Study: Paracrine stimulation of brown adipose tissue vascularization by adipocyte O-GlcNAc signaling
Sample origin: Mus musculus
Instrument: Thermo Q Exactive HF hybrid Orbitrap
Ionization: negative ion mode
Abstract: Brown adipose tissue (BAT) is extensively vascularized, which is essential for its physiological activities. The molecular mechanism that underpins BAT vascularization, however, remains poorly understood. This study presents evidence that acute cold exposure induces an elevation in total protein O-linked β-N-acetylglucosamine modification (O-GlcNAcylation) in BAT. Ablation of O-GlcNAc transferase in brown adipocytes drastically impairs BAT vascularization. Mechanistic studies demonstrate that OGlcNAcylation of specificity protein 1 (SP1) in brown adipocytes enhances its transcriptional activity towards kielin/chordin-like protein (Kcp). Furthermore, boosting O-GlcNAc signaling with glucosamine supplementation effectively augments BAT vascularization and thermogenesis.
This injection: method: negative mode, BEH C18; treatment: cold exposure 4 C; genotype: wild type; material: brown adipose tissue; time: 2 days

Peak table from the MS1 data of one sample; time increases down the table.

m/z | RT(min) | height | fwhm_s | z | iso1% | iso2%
266.1031 | 3.14 | 1.9e4 | 4 | - | - | -
179.0561 | 3.14 | 1.4e4 | 6 | - | - | -
582.1914 | 3.16 | 1.0e5 | 4 | 1 | 21 | 8
595.1423 | 3.17 | 2.3e4 | 8 | 1 | 26 | -
88.0404 | 3.18 | 3.5e4 | 26 | - | - | -
421.2204 | 3.18 | 1.4e4 | 3 | 1 | 27 | -
112.9857 | 3.18 | 1.2e5 | 6 | - | - | -
171.0122 | 3.18 | 4.2e4 | 7 | 1 | 9 | -
429.1102 | 3.20 | 2.2e4 | 4 | 1 | 14 | -
131.0714 | 3.21 | 3.0e4 | 6 | - | - | -
158.9787 | 3.22 | 1.4e5 | 7 | - | - | -
371.1047 | 3.22 | 1.7e4 | 6 | 1 | 21 | -
260.1038 | 3.22 | 1.6e4 | 4 | - | - | -
383.2411 | 3.22 | 1.4e4 | 8 | 1 | 26 | -
229.1556 | 3.23 | 1.5e4 | 7 | - | - | -
281.1075 | 3.24 | 3.5e4 | 31 | - | - | -
145.0507 | 3.24 | 1.7e4 | 3 | - | - | -
126.9051 | 3.24 | 6.2e4 | 5 | - | - | -
326.0629 | 3.24 | 5.1e4 | 3 | 1 | 13 | -
263.0671 | 3.25 | 2.9e4 | 3 | - | - | -
186.1136 | 3.27 | 3.2e5 | 6 | 1 | 8 | -
241.1193 | 3.28 | 1.6e4 | 6 | - | - | -
179.0561 | 3.28 | 1.5e4 | 11 | - | - | -
74.0247 | 3.30 | 1.9e4 | 6 | - | - | -
188.0387 | 3.30 | 1.5e4 | 6 | - | - | -
595.1423 | 3.31 | 2.9e4 | 3 | 1 | 29 | -
103.0401 | 3.32 | 8.5e4 | 11 | - | - | -
172.0980 | 3.32 | 8.5e4 | 5 | - | - | -
126.9051 | 3.32 | 6.3e4 | 13 | - | - | -
320.0809 | 3.32 | 4.8e4 | 7 | - | - | -
288.9362 | 3.32 | 2.7e4 | 31 | - | - | -
432.5764 | 3.32 | 1.6e4 | 5 | - | - | -
145.0507 | 3.33 | 1.6e4 | 6 | - | - | -
87.0087 | 3.35 | 3.3e4 | 6 | - | - | -
530.1214 | 3.37 | 2.8e4 | 3 | 2 | 40 | -
158.9786 | 3.38 | 1.4e5 | 5 | - | - | -
170.0824 | 3.38 | 2.6e4 | 7 | - | - | -
260.1037 | 3.38 | 1.5e4 | 6 | - | - | -
75.0087 | 3.38 | 9.3e4 | 4 | - | - | -
328.1877 | 3.38 | 1.9e4 | 11 | - | - | -
